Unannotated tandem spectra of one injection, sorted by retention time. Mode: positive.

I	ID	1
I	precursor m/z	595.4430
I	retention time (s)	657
# mass|I(rel)
85.106|0.31
592.377|0.33
592.414|0.51
593.383|1.00
$$$$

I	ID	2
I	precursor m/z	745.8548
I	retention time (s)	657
# mass|I(rel)
115.081|0.40
117.094|0.66
157.109|0.50
157.126|0.43
175.136|0.41
409.271|0.57
431.288|0.38
439.273|0.59
507.317|0.38
526.338|0.50
742.018|0.58
742.523|1.00
743.029|0.75
743.539|0.47
$$$$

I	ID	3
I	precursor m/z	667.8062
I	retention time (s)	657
# mass|I(rel)
117.101|0.45
175.136|0.78
244.167|0.38
389.258|0.44
438.286|1.00
447.292|0.67
467.305|0.46
467.803|0.44
648.112|0.39
665.436|0.60
$$$$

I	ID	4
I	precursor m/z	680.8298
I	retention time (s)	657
# mass|I(rel)
117.095|0.85
313.201|0.81
375.249|0.60
402.261|0.55
409.271|0.59
432.277|0.62
438.287|0.77
467.313|0.58
489.323|0.62
518.348|0.79
621.417|0.59
665.442|0.85
677.405|0.58
677.446|1.00
$$$$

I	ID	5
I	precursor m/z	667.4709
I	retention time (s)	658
# mass|I(rel)
117.097|0.69
175.138|0.51
313.198|0.38
351.226|0.38
380.251|0.54
389.252|1.00
400.280|0.34
438.295|0.55
447.296|0.72
448.298|0.37
496.331|0.47
496.841|0.35
563.374|0.67
621.421|0.60
$$$$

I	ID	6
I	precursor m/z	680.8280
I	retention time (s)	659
# mass|I(rel)
186.128|0.94
373.240|0.62
375.237|0.63
389.257|0.77
438.293|0.63
460.303|0.68
467.306|0.86
491.322|0.62
518.351|0.73
563.385|0.60
621.422|0.58
677.455|1.00
677.795|0.89
678.472|0.71
$$$$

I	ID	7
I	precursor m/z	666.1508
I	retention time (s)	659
# mass|I(rel)
117.096|0.53
177.125|0.51
186.130|0.47
389.248|0.49
409.274|0.51
438.290|1.00
447.304|0.69
467.313|0.76
505.339|0.69
563.374|0.63
621.419|0.62
662.784|0.51
663.442|0.99
664.435|0.55
$$$$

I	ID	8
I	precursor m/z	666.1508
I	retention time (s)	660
# mass|I(rel)
117.095|0.46
157.128|0.36
175.134|0.37
380.248|0.36
389.255|0.68
409.274|0.80
438.292|0.55
447.291|0.55
467.312|1.00
505.332|0.51
563.375|0.67
662.786|0.46
663.112|0.46
663.432|0.72
$$$$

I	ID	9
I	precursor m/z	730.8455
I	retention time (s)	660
# mass|I(rel)
108.092|0.81
117.094|0.74
165.107|0.70
175.137|0.72
313.199|1.00
350.228|0.62
389.252|0.86
417.270|0.79
438.292|0.64
504.324|0.97
563.381|0.68
682.147|0.72
682.451|0.83
727.527|0.76
$$$$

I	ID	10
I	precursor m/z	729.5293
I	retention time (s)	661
# mass|I(rel)
87.050|0.37
157.126|0.55
233.178|0.32
359.230|0.37
402.264|0.33
446.285|0.33
467.312|0.40
475.311|0.44
621.423|0.32
726.512|0.89
726.836|0.59
727.018|1.00
727.516|0.42
728.019|0.43
$$$$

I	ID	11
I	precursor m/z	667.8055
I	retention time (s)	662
# mass|I(rel)
117.096|0.56
157.107|0.40
175.139|0.45
186.127|0.48
313.197|0.41
380.244|0.49
409.271|0.68
447.295|1.00
467.312|0.73
496.336|0.47
505.336|0.89
525.353|0.48
563.380|0.51
621.428|0.58
$$$$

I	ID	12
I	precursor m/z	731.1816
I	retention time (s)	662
# mass|I(rel)
99.085|0.54
175.133|0.68
359.227|0.48
405.254|0.60
409.266|0.47
438.791|0.49
447.283|1.00
463.287|0.47
467.815|0.68
475.307|0.71
504.333|0.72
668.122|0.57
679.454|0.57
728.998|0.47
$$$$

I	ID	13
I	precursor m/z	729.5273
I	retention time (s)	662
# mass|I(rel)
117.094|0.86
157.127|0.56
389.255|0.61
417.772|0.46
438.290|0.80
446.288|0.65
475.312|0.56
475.808|0.81
533.858|0.54
679.471|0.46
726.157|0.95
726.508|1.00
727.025|0.85
728.008|0.47
$$$$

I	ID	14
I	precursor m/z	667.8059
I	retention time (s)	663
# mass|I(rel)
117.095|0.70
157.107|0.53
186.128|0.77
380.252|1.00
389.248|0.58
409.268|0.68
438.293|0.83
447.296|0.92
467.314|0.88
467.813|0.56
505.342|0.60
525.349|0.74
563.374|0.45
621.416|0.48
$$$$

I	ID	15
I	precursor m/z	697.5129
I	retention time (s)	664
# mass|I(rel)
695.453|1.00
$$$$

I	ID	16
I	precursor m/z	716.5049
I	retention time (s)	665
# mass|I(rel)
117.095|0.42
157.123|0.40
172.114|0.45
175.136|0.53
351.228|0.68
366.233|0.42
447.304|0.54
453.280|0.48
467.320|0.46
482.316|1.00
505.335|0.58
525.352|0.38
667.453|0.80
679.464|0.38
$$$$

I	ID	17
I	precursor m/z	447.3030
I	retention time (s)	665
# mass|I(rel)
444.300|0.15
444.340|0.33
445.233|0.11
445.278|1.00
$$$$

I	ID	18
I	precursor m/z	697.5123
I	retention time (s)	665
# mass|I(rel)
141.168|1.00
$$$$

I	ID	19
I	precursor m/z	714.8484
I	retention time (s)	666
# mass|I(rel)
366.231|0.58
419.260|0.59
424.281|0.80
429.289|0.69
438.293|0.80
447.290|0.68
453.297|0.78
467.303|1.00
505.333|0.62
621.424|0.58
665.437|0.61
667.451|0.99
679.470|0.76
711.471|0.75
$$$$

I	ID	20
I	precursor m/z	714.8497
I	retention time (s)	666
# mass|I(rel)
99.086|0.51
117.095|1.00
313.198|0.47
361.218|0.54
419.256|0.48
447.288|0.47
467.314|0.47
511.337|0.58
518.340|0.55
540.854|0.46
621.411|0.78
651.422|0.51
667.791|0.93
711.813|0.78
$$$$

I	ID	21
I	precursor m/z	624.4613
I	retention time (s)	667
# mass|I(rel)
393.975|0.03
455.994|0.03
475.997|0.05
477.993|0.04
540.009|0.10
558.024|0.03
621.418|0.23
622.029|1.00
622.421|0.09
624.453|0.53
$$$$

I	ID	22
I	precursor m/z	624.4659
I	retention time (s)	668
# mass|I(rel)
413.973|0.03
477.986|0.07
540.005|0.11
558.015|0.03
621.419|0.24
621.513|0.03
622.030|1.00
622.429|0.05
$$$$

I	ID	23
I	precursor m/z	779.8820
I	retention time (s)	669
# mass|I(rel)
117.096|0.96
694.003|1.00
716.493|0.94
777.544|0.93
778.063|0.99
$$$$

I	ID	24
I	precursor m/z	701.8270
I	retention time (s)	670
# mass|I(rel)
117.095|0.46
175.137|0.20
402.263|0.24
409.268|0.22
429.289|0.20
447.292|0.20
467.316|0.36
491.316|0.28
679.451|0.25
682.476|0.25
698.003|0.25
698.507|1.00
698.998|0.42
699.489|0.36
$$$$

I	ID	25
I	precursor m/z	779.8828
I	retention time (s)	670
# mass|I(rel)
99.085|0.52
157.127|0.51
438.789|0.73
777.570|1.00
$$$$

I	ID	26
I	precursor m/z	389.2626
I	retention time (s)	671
# mass|I(rel)
240.273|0.18
284.297|0.24
387.237|1.00
$$$$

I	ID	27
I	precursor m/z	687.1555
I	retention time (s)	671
# mass|I(rel)
108.090|1.00
313.200|0.52
409.263|0.83
438.290|0.68
447.303|0.62
467.311|0.66
667.802|0.56
668.122|0.87
$$$$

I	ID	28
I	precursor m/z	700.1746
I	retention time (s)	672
# mass|I(rel)
117.092|0.19
371.247|0.20
380.248|0.18
389.251|0.25
402.259|0.18
433.278|0.17
447.296|0.27
467.315|0.38
496.340|0.17
505.334|0.20
547.377|0.19
697.499|0.65
697.996|1.00
698.502|0.59
$$$$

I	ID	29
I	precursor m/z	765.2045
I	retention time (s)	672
# mass|I(rel)
117.097|0.93
526.340|0.77
679.445|1.00
716.494|0.62
$$$$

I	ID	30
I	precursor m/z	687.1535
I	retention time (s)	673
# mass|I(rel)
175.139|0.92
380.253|0.72
429.286|0.70
438.293|0.73
447.299|0.65
467.306|1.00
467.810|0.49
496.334|0.72
563.379|0.84
622.432|0.61
667.459|0.67
679.460|1.00
685.363|0.49
685.442|0.54
$$$$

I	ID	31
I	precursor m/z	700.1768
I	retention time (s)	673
# mass|I(rel)
81.038|0.28
402.259|0.28
409.274|0.49
431.283|0.39
433.289|0.45
489.315|0.29
491.319|0.28
679.462|0.38
697.131|0.33
697.492|0.91
698.000|1.00
698.485|0.56
$$$$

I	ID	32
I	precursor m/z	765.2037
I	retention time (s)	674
# mass|I(rel)
433.281|1.00
496.329|0.91
701.807|0.99
763.524|0.79
$$$$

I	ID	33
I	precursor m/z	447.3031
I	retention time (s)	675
# mass|I(rel)
444.347|0.18
445.280|1.00
$$$$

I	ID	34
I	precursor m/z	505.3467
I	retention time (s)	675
# mass|I(rel)
502.380|0.14
503.322|0.90
503.353|1.00
$$$$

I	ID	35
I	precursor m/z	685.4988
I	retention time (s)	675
# mass|I(rel)
157.105|0.54
186.128|0.54
371.245|0.64
380.247|1.00
409.268|0.74
438.288|0.66
447.291|0.70
467.313|0.86
525.347|0.76
563.383|0.55
564.383|0.62
682.480|0.87
682.990|0.70
683.418|0.52
$$$$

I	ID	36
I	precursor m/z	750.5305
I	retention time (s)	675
# mass|I(rel)
467.313|0.14
504.324|0.08
701.805|0.15
702.121|0.07
748.533|1.00
$$$$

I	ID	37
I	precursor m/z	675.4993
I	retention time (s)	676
# mass|I(rel)
117.096|1.00
175.136|0.74
233.178|0.53
467.304|0.52
$$$$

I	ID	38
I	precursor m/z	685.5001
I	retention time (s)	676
# mass|I(rel)
99.084|0.45
117.094|0.65
175.135|0.46
389.252|0.59
409.265|0.95
438.286|0.67
447.293|1.00
467.314|0.72
467.812|0.62
505.340|0.40
583.391|0.44
622.429|0.66
682.486|0.89
682.991|0.47
$$$$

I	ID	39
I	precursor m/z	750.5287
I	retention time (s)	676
# mass|I(rel)
117.098|0.14
505.337|0.15
621.424|0.10
701.490|0.13
748.537|1.00
$$$$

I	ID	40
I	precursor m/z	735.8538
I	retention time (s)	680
# mass|I(rel)
361.216|0.66
467.811|0.43
686.802|0.70
687.131|0.59
687.481|1.00
709.472|0.39
733.523|0.87
734.038|0.40
$$$$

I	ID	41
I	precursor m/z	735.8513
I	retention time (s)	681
# mass|I(rel)
179.125|0.30
263.188|0.37
395.251|0.37
424.271|0.30
467.304|0.33
540.356|0.49
583.399|0.30
679.471|0.41
686.819|0.37
687.144|0.64
733.520|1.00
$$$$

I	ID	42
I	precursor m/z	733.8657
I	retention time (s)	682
# mass|I(rel)
389.257|0.64
424.271|0.79
438.289|0.98
447.295|0.74
453.294|1.00
511.345|0.79
$$$$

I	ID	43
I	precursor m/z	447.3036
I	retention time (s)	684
# mass|I(rel)
444.335|0.24
444.412|0.09
445.281|1.00
$$$$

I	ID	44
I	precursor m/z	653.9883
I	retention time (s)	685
# mass|I(rel)
651.432|0.10
653.979|1.00
$$$$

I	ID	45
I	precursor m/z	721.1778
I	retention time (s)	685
# mass|I(rel)
175.134|0.70
409.277|0.70
447.289|0.75
489.316|0.91
491.326|0.81
701.969|0.72
719.528|1.00
$$$$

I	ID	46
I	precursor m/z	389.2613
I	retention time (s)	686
# mass|I(rel)
387.236|1.00
$$$$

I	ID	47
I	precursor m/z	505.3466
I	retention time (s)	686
# mass|I(rel)
503.322|1.00
503.351|0.99
$$$$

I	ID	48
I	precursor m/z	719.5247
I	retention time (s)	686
# mass|I(rel)
117.096|1.00
380.243|0.54
389.248|0.60
431.281|0.89
460.304|0.58
467.305|0.55
487.328|0.52
518.342|0.51
563.383|0.71
679.445|0.52
716.495|0.87
$$$$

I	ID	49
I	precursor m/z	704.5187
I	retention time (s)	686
# mass|I(rel)
186.131|0.39
621.422|0.33
687.126|0.57
701.477|1.00
701.827|0.64
702.146|0.66
702.495|0.39
702.811|0.42
$$$$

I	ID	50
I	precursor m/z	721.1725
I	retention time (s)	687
# mass|I(rel)
117.094|1.00
186.130|0.69
373.240|0.69
375.242|0.62
380.247|0.89
389.253|0.54
402.260|0.71
431.282|0.79
438.289|0.63
447.306|0.72
460.305|0.53
496.838|0.57
518.339|0.56
719.520|0.62
$$$$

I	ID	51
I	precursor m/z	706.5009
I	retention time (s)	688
# mass|I(rel)
99.084|0.06
117.096|0.08
175.136|0.06
186.127|0.06
233.183|0.05
389.255|0.08
409.270|0.10
467.316|0.08
467.819|0.05
497.338|0.06
525.349|0.06
687.133|0.11
704.442|0.07
704.506|1.00
$$$$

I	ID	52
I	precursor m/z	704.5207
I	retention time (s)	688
# mass|I(rel)
108.093|0.40
117.095|0.56
175.137|0.39
215.148|0.51
244.167|0.40
409.270|0.67
409.778|0.45
467.311|0.42
467.822|0.52
679.459|0.71
701.396|0.57
701.492|0.86
701.817|1.00
702.148|0.69
$$$$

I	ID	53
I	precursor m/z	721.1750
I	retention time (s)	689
# mass|I(rel)
371.245|0.51
389.252|0.43
438.286|1.00
460.297|0.45
467.311|0.46
489.319|0.95
491.320|0.66
505.339|0.55
525.355|0.74
547.368|0.46
563.372|0.48
583.403|0.47
607.405|0.56
719.497|0.46
$$$$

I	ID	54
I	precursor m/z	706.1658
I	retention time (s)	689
# mass|I(rel)
117.094|0.18
175.137|0.12
345.291|0.07
389.253|0.13
409.266|0.08
438.279|0.09
438.797|0.09
447.294|0.12
467.312|0.15
467.812|0.07
525.351|0.11
554.367|0.07
621.420|0.11
704.507|1.00
$$$$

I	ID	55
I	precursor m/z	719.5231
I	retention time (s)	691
# mass|I(rel)
117.097|0.82
186.127|0.55
389.248|0.83
402.262|0.48
431.285|1.00
460.307|0.74
467.320|0.57
489.330|0.47
496.336|0.53
525.352|0.54
576.393|0.51
622.422|0.51
679.469|0.73
716.484|0.52
$$$$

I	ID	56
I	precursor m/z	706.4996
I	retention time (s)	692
# mass|I(rel)
351.228|0.22
380.250|0.25
389.252|0.30
409.268|0.25
438.290|0.45
447.289|0.27
467.312|0.31
496.337|0.27
505.341|0.29
525.354|0.21
525.852|0.24
621.418|0.30
679.460|0.32
704.512|1.00
$$$$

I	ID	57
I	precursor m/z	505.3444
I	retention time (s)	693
# mass|I(rel)
502.378|0.11
503.321|0.82
503.356|1.00
$$$$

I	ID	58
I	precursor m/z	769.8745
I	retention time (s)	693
# mass|I(rel)
388.254|0.98
405.245|1.00
482.325|0.95
$$$$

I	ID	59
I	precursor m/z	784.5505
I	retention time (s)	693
# mass|I(rel)
496.327|1.00
$$$$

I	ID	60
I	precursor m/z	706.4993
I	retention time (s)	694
# mass|I(rel)
117.096|0.50
351.232|0.31
389.252|0.38
409.272|0.40
438.289|0.42
447.293|0.42
467.314|0.47
505.337|0.34
525.852|0.27
554.378|0.34
563.383|0.29
621.416|0.50
679.461|0.37
704.508|1.00
$$$$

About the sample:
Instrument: impact
Sample: run type: pooled QC; method: LC-MS C18 positive ESI, maXis Impact
Repository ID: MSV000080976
